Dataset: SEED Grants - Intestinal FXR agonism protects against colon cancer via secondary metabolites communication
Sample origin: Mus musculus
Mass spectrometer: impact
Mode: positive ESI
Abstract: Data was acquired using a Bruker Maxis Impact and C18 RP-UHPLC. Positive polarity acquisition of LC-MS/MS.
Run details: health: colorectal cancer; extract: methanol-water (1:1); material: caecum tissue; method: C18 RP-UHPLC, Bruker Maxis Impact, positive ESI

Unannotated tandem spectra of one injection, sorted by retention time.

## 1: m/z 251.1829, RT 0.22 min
+++ (>20%) | 84.960	140.917	158.926	176.937	194.947	234.960
++ (5-20%) | 130.931	148.943	166.954	178.968	186.921	196.943	198.939	204.932	206.969	212.959	214.916	216.951	222.942	232.927
+ (<5%) | 170.944	224.972

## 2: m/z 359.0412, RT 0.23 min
+++ (>20%) | 132.003	199.990	204.023	255.033	257.047	269.048	301.037	359.040
++ (5-20%) | 126.973	146.017	164.919	175.043	178.007	180.906	186.911	189.061	204.920	226.007	243.033	270.051	287.056	315.049

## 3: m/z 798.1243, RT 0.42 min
+++ (>20%) | 160.075
++ (5-20%) | 161.078	177.101	622.030

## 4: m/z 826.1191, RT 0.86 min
+++ (>20%) | 188.070	622.029
++ (5-20%) | 205.096	623.032

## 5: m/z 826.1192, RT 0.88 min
+++ (>20%) | 188.069	622.029
++ (5-20%) | 205.097	623.031
+ (<5%) | 189.074

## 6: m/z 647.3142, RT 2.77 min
+++ (>20%) | 525.276	647.311
++ (5-20%) | 86.097	141.098	175.127	227.069	256.129	328.112	346.124	458.654	466.245	474.120	474.755	475.254	476.240	503.260	503.767	525.774	526.284	638.306	644.019	645.015

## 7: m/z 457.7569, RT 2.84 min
+++ (>20%) | 370.256	442.242
++ (5-20%) | 84.044	155.080	169.105	183.112	197.101	228.131	229.119	282.190	299.217	310.185	327.211	353.232	425.213	443.243
+ (<5%) | 157.110	322.146	371.256

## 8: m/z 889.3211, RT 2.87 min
+++ (>20%) | 187.070	246.154	302.098	417.127	824.262	849.342	849.845	850.344	874.425	875.429
++ (5-20%) | 136.075	175.118	346.091	361.180	394.124	509.155	552.191	561.299	580.188	695.213	825.259	850.849

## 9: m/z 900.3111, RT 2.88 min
+++ (>20%) | 246.154	849.346	849.841	860.333	860.834	861.338	874.428
++ (5-20%) | 136.073	187.070	247.157	302.098	346.082	417.125	561.293	580.190	824.257	825.267	850.343	861.832	875.432	876.440
+ (<5%) | 695.220

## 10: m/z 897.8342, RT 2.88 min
+++ (>20%) | 246.154	417.123	849.340	849.845	850.340	860.335	860.834	874.428
++ (5-20%) | 141.066	187.072	247.160	302.096	346.087	361.184	509.152	580.183	695.213	806.245	824.263	861.330	875.430	876.432

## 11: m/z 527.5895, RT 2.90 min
+++ (>20%) | 120.080	129.102	175.119	189.086	203.100	445.251	446.251
++ (5-20%) | 102.056	140.069	158.089	159.077	172.069	217.081	226.121	231.098	243.142	244.132	257.160	331.204	388.231	428.218	513.225

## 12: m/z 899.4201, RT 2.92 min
+++ (>20%) | 899.419
++ (5-20%) | 129.101	217.080	244.128	318.128	346.124	445.252	562.198	661.325	774.413	790.881	791.383
+ (<5%) | 175.117	226.116	231.097	300.119	429.163	574.298	618.319	618.823	662.331	889.915

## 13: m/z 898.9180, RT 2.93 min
+++ (>20%) | 898.917
++ (5-20%) | 129.101	217.081	318.128	445.252	562.200	661.326	791.387
+ (<5%) | 189.085	226.119	244.128	300.118	346.125	429.163	574.295	618.320	618.823	675.833	774.415	790.879	889.911	890.414

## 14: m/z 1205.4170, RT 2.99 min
+++ (>20%) | 718.325	1125.455	1126.474	1127.472
++ (5-20%) | 296.122	314.131	315.079	315.137	401.180	425.167	459.185	630.277	801.261	809.348	904.391	921.379	1036.415
+ (<5%) | 893.397	922.376	1002.519	1037.430	1108.445

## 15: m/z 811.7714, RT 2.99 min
+++ (>20%) | 187.070	205.081	314.133	383.156	401.166	417.125	629.276	695.215	718.325	719.327
++ (5-20%) | 136.076	199.107	229.118	231.061	302.098	316.149	346.087	496.240	509.151	552.195	580.189	630.281

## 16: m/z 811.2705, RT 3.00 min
+++ (>20%) | 136.075	187.071	205.081	302.098	314.133	346.089	383.155	401.166	417.124	552.192	580.190	629.276	695.216	718.325	719.328
++ (5-20%) | 159.076	201.123	279.096	316.148	509.151	514.249	630.280

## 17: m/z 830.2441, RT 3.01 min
+++ (>20%) | 187.070	205.082	417.125	790.266	790.767	791.269	793.269	793.773
++ (5-20%) | 141.065	302.098	580.189	582.206	697.232	718.325	740.298	745.740	746.245	754.742	782.278	782.790	791.766	794.277

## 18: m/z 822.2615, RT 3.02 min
+++ (>20%) | 136.074	141.066	159.075	187.069	203.066	205.081	231.059	296.124	302.095	314.133	417.123	552.189	580.183	629.273	695.218	718.325	719.331	740.310	782.280	782.783
++ (5-20%) | 229.117	738.760

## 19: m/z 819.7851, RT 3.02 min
+++ (>20%) | 136.075	159.076	170.043	187.069	205.082	231.059	279.097	302.099	314.133	401.167	417.124	509.142	552.188	580.184	629.277	695.216	718.325	719.325	737.762	740.304	782.281	782.786

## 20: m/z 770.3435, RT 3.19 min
+++ (>20%) | 118.084	129.101	144.065	172.071	175.107	189.088	199.069	217.081	232.128	243.146	244.130	271.139	274.102	289.149	505.224
++ (5-20%) | 176.111	301.113	331.123	418.196	487.217	628.265	765.376

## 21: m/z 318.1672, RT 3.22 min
+++ (>20%) | 84.082	91.057	110.072	119.049	129.100	136.075	166.095	221.100	246.095
++ (5-20%) | 106.039	120.084	137.077	148.088	159.097	178.061	195.088	201.076	218.103	219.097	222.103	234.102	272.113

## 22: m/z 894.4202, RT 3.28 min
+++ (>20%) | 277.117	289.149	390.202	418.194	441.212	505.226	618.312	894.417
++ (5-20%) | 175.104	189.088	249.118	271.137	372.190	388.146	445.203	459.231	475.194	487.208	588.274	606.273	663.292	760.326

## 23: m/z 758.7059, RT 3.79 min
+++ (>20%) | 216.097
++ (5-20%) | 105.068	129.102	131.115	159.092	164.033	181.059	188.104	199.071	230.116	242.150	258.107	266.150	324.153	329.142	329.185	330.195	341.180	371.194	413.184	565.251	638.326

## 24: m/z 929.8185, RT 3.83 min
+++ (>20%) | 272.170	299.220	327.214	371.239	511.262	541.346	546.777	619.840	620.342	718.349	718.854	774.894	775.395
++ (5-20%) | 273.175	328.218	333.063	457.195	511.763	611.300	612.308	660.827	669.401

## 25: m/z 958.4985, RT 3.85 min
+++ (>20%) | 300.171	697.291	714.318	810.375	827.403	828.405	958.499
++ (5-20%) | 141.101	272.175	286.117	316.131	399.198	510.232	511.218	513.266	528.243	530.293	652.279	659.334	669.296	698.297	941.469

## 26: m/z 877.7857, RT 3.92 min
+++ (>20%) | 272.170	371.237	457.191	541.343	619.840	620.339	669.410
++ (5-20%) | 143.117	171.112	175.119	199.109	215.101	273.174	310.142	372.240	458.196	542.346	570.279	624.272	695.307	766.354	782.485

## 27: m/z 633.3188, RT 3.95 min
+++ (>20%) | 368.183	368.676	377.190	624.810	633.319
++ (5-20%) | 130.064	225.171	377.684	380.146	398.157	425.699	445.694	454.208	454.710	462.730	551.219	568.266	576.773	577.278	624.315	625.305	625.805

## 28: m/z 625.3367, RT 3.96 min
+++ (>20%) | 622.029	623.032
++ (5-20%) | 540.005	625.337
+ (<5%) | 393.970	477.987	558.016

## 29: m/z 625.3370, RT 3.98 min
+++ (>20%) | 622.028	623.031
++ (5-20%) | 477.988	540.006	558.016

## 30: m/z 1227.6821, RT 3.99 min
+++ (>20%) | 1227.681
++ (5-20%) | 197.135	204.086	281.132	290.082	319.146	418.783	685.347	828.709	880.078	944.572	1009.423	1019.478	1055.113	1061.764	1098.355	1218.585
+ (<5%) | 459.373	674.189	851.029	866.701	1053.276

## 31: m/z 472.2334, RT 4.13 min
+++ (>20%) | 183.101
++ (5-20%) | 182.095	184.105

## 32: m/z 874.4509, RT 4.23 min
+++ (>20%) | 201.123	874.451
++ (5-20%) | 129.098	173.131	226.118	228.104	229.118	230.121	244.125	316.151	341.180	355.166	456.210	474.211	475.223	523.295	569.294	582.377	792.411	798.415	853.438	858.489

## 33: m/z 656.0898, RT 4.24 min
+++ (>20%) | 129.102	201.123	226.119	341.179
++ (5-20%) | 86.097	156.099	187.142	202.125	213.089	215.140	218.148	228.099	229.124	243.138	244.127	246.107	312.155	333.173	454.272	455.270	488.234	558.275

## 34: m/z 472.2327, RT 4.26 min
+++ (>20%) | 183.102
++ (5-20%) | 182.095	184.105

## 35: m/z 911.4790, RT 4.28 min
+++ (>20%) | 159.090	172.071	200.138	228.096	245.186	286.114	347.152	430.189	528.241	530.297	659.335	751.373	789.391	789.892	845.414	845.931	846.431	846.935	864.456	902.968	903.470	911.476

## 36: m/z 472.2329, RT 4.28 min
+++ (>20%) | 182.095	183.101
++ (5-20%) | 184.107	287.150	390.839
+ (<5%) | 120.080	270.185	380.149

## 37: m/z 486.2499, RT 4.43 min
+++ (>20%) | 197.117
++ (5-20%) | 196.111	198.120

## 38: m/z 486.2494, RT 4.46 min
+++ (>20%) | 196.111	197.117
++ (5-20%) | 198.121

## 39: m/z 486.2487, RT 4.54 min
+++ (>20%) | 197.117
++ (5-20%) | 196.111	198.120

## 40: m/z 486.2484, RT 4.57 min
+++ (>20%) | 197.117
++ (5-20%) | 196.111	198.121

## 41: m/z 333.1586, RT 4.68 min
+++ (>20%) | 149.060	182.096	183.101
++ (5-20%) | 184.111	196.111	331.210
+ (<5%) | 105.034	150.057

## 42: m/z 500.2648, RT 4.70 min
+++ (>20%) | 197.117	211.133
++ (5-20%) | 196.110	210.126	212.136	500.265
+ (<5%) | 198.122

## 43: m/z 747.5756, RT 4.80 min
+++ (>20%) | 129.102	201.123
++ (5-20%) | 141.100	184.095	187.141	195.112	202.126	213.085	215.138	228.095	229.117	230.149	240.130	243.130	246.107	248.158	312.153	341.180	342.191	454.272	711.391	714.599

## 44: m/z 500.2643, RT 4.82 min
+++ (>20%) | 197.118	210.127	211.133
++ (5-20%) | 196.112	212.136	500.264

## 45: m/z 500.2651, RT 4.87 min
+++ (>20%) | 197.118	210.129	211.133
++ (5-20%) | 196.113	212.138	500.263

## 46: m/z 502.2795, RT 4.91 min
+++ (>20%) | 196.110	197.117	210.127	211.132	502.280
++ (5-20%) | 198.123	212.136
+ (<5%) | 487.257

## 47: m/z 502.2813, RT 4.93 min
+++ (>20%) | 196.113	197.116	210.126	211.133	212.133	502.279
++ (5-20%) | 86.101	110.070	135.115	161.100	185.132	198.125	201.135	229.185	240.137	323.227	335.194	344.208	368.093	380.197	402.125	442.091

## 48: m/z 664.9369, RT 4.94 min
+++ (>20%) | 129.104	201.121	213.086	215.136
++ (5-20%) | 110.072	120.080	173.129	183.112	185.092	187.141	202.127	229.116	230.115	240.134	242.185	243.136	246.108	284.174	341.182	454.262	505.309	618.390

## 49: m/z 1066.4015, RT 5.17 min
+++ (>20%) | 120.081	258.144	385.138	426.237	812.411
++ (5-20%) | 121.085	129.105	136.075	168.068	169.096	200.139	204.085	213.090	240.133	262.118	297.192	422.168	440.180	516.175	554.326	683.371	1039.549

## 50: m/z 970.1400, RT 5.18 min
+++ (>20%) | 120.079	258.143	426.235	567.202
++ (5-20%) | 129.103	136.074	155.078	201.124	213.085	230.111	240.134	259.144	270.107	355.124	359.175	385.134	549.196	554.334	568.209	584.228	683.369	812.413

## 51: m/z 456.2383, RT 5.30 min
+++ (>20%) | 183.102
++ (5-20%) | 182.095	184.105

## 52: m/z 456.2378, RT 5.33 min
+++ (>20%) | 182.095	183.102
++ (5-20%) | 184.105

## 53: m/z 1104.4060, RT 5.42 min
+++ (>20%) | 169.096	171.109	199.103	213.090	217.080	226.113	235.094	241.078	243.133	259.090	339.203	340.149	359.158	367.196	411.222	470.190	516.264	517.266	708.315	726.328	744.344	857.426

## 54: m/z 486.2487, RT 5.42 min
+++ (>20%) | 212.106	213.112
++ (5-20%) | 146.059	198.088	214.113	274.141
+ (<5%) | 197.083	256.129

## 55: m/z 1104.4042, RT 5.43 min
+++ (>20%) | 136.077	141.101	169.095	171.112	199.107	217.080	226.116	231.095	235.092	254.189	259.091	282.182	342.129	348.171	358.161	359.168	411.225	470.186	516.263	517.269	613.245	726.326

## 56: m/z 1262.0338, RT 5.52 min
+++ (>20%) | 138.055	141.101	169.097	217.081	243.132	258.144	259.093	282.179	358.159	367.202	411.219	470.191	516.266	517.274	613.249	708.316	714.364	726.331	857.434	858.420	970.504
++ (5-20%) | 204.091

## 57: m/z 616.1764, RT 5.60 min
+++ (>20%) | 557.163	616.176
++ (5-20%) | 558.166	614.181
+ (<5%) | 498.148	555.166	559.170

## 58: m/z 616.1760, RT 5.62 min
+++ (>20%) | 557.163	616.176
++ (5-20%) | 558.166	614.180
+ (<5%) | 498.148	555.167	559.169

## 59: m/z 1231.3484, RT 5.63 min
+++ (>20%) | 571.175	615.168	616.171	1231.347
++ (5-20%) | 572.182	597.157	613.172	617.175	1229.344
+ (<5%) | 614.184

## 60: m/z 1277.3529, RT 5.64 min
+++ (>20%) | 615.168	616.172	1231.346	1232.345
++ (5-20%) | 571.183	572.177	613.176	617.180	1229.365	1233.352
+ (<5%) | 498.153

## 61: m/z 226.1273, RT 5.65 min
+++ (>20%) | 197.106	198.114	223.086	224.093
++ (5-20%) | 183.091	199.117
+ (<5%) | 170.096	209.073	211.104

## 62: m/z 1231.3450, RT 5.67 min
+++ (>20%) | 571.180	615.168	616.176	1231.342
++ (5-20%) | 173.129	204.080	228.134	290.090	361.184	561.153	597.155	613.171	614.188	617.177	1213.329	1229.345
+ (<5%) | 297.156	360.184	498.137	499.150	572.176	670.383

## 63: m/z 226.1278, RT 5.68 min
+++ (>20%) | 197.107	198.114	199.117	223.089	224.093
++ (5-20%) | 156.078	167.072	180.078	182.057	183.092	196.071	211.104	217.074
+ (<5%) | 146.995	152.072	168.043	195.072	209.080	218.066
